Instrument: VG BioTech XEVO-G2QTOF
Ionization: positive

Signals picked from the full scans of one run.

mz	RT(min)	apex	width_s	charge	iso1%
255.227	10.74	2.1e2	3	-	-
91.500	10.74	3.5e2	1	-	-
141.983	10.75	3.2e2	5	-	-
85.074	10.75	1.5e2	1	-	-
144.987	10.75	1.6e2	4	-	-
130.052	10.75	1.3e2	4	-	-
241.216	10.75	1.2e2	1	-	-
102.130	10.75	1.1e2	5	-	-
131.533	10.76	4.1e2	5	-	-
132.529	10.76	1.6e2	2	-	-
113.016	10.76	5.3e2	5	-	-
156.988	10.76	2.1e2	6	-	-
114.015	10.76	1.5e2	2	-	-
281.253	10.76	1.3e2	2	-	-
225.169	10.76	1.3e2	1	-	-
142.121	10.77	2.5e2	5	-	-
160.981	10.77	1.8e2	1	-	-
190.956	10.77	1.5e2	2	-	-
158.960	10.77	1.2e2	2	-	-
284.908	10.77	2.7e2	1	-	-
149.930	10.77	1.9e2	4	-	-
110.017	10.78	2.0e2	1	-	-
121.067	10.78	1.6e2	2	-	-
163.038	10.78	1.4e2	3	-	-
188.954	10.79	1.4e2	3	-	-
156.993	10.79	1.4e2	2	-	-
102.126	10.79	1.2e2	3	-	-
182.964	10.80	1.5e2	2	-	-
158.959	10.81	1.1e2	3	-	-
281.249	10.82	3.7e2	1	-	-
363.312	10.82	1.4e2	3	-	-
188.950	10.82	1.3e2	3	-	-
377.321	10.82	1.2e2	2	-	-
297.237	10.83	2.5e2	2	-	-
255.230	10.83	5.0e2	4	-	-
591.402	10.83	1.4e2	1	-	-
635.421	10.83	1.2e2	2	-	-
190.960	10.84	2.4e2	5	-	-
570.462	10.84	1.7e2	3	-	-
319.280	10.84	1.2e2	2	-	-
280.268	10.84	1.4e2	3	-	-
113.017	10.85	1.4e2	3	-	-
263.241	10.85	1.7e2	5	-	-
293.208	10.86	1.1e2	3	-	-
188.960	10.86	4.7e2	2	-	-
227.200	10.86	2.8e2	7	-	-
263.236	10.86	2.5e2	7	-	-
449.111	10.86	2.4e2	4	-	-
381.082	10.86	2.3e2	5	-	-
301.216	10.86	1.4e2	4	-	-
213.180	10.86	1.3e2	5	-	-
163.038	10.87	3.2e2	3	-	-
381.076	10.87	2.9e2	5	-	-
482.414	10.87	2.2e2	4	-	-
509.175	10.87	1.7e2	4	-	-
284.906	10.87	1.4e2	5	-	-
421.347	10.90	4.9e2	3	-	-
153.129	10.90	4.7e2	4	-	-
503.336	10.90	4.2e2	3	-	-
547.359	10.90	3.7e2	5	-	-
635.407	10.90	3.6e2	6	-	-
526.426	10.90	3.3e2	7	-	-
658.505	10.90	2.9e2	3	-	-
465.371	10.90	2.1e2	9	-	-
282.250	10.90	2.0e2	6	-	-
433.147	10.90	1.9e2	15	-	-
247.239	10.90	1.7e2	8	-	-
173.132	10.90	1.6e2	13	-	-
200.164	10.90	1.5e2	5	-	-
394.348	10.90	1.3e2	5	-	-
259.207	10.90	1.3e2	6	-	-
202.178	10.90	1.2e2	5	-	-
223.989	10.91	4.9e2	7	-	-
438.382	10.91	4.4e2	12	-	-
299.259	10.91	2.0e2	5	-	-
123.117	10.91	1.8e2	8	-	-
279.157	10.91	1.8e2	5	-	-
151.095	10.91	1.7e2	13	-	-
250.260	10.91	1.2e2	3	-	-
157.124	10.91	1.1e2	5	-	-
415.285	10.92	4.5e2	7	-	-
333.302	10.92	4.1e2	12	-	-
265.252	10.92	3.2e2	5	-	-
109.101	10.92	3.2e2	4	-	-
591.385	10.92	3.1e2	5	-	-
282.254	10.92	2.8e2	7	-	-
459.326	10.92	2.8e2	5	-	-
279.097	10.92	2.4e2	4	-	-
182.963	10.92	2.3e2	5	-	-
268.084	10.92	2.3e2	6	-	-
136.020	10.92	2.2e2	4	-	-
251.139	10.92	2.1e2	12	-	-
378.357	10.92	1.8e2	9	-	-
145.096	10.92	1.7e2	4	-	-
460.315	10.92	1.6e2	4	-	-
171.152	10.93	4.2e2	3	-	-
465.381	10.93	3.7e2	7	-	-
371.258	10.93	3.1e2	3	-	-
170.097	10.93	2.8e2	6	-	-
614.481	10.93	2.8e2	6	-	-
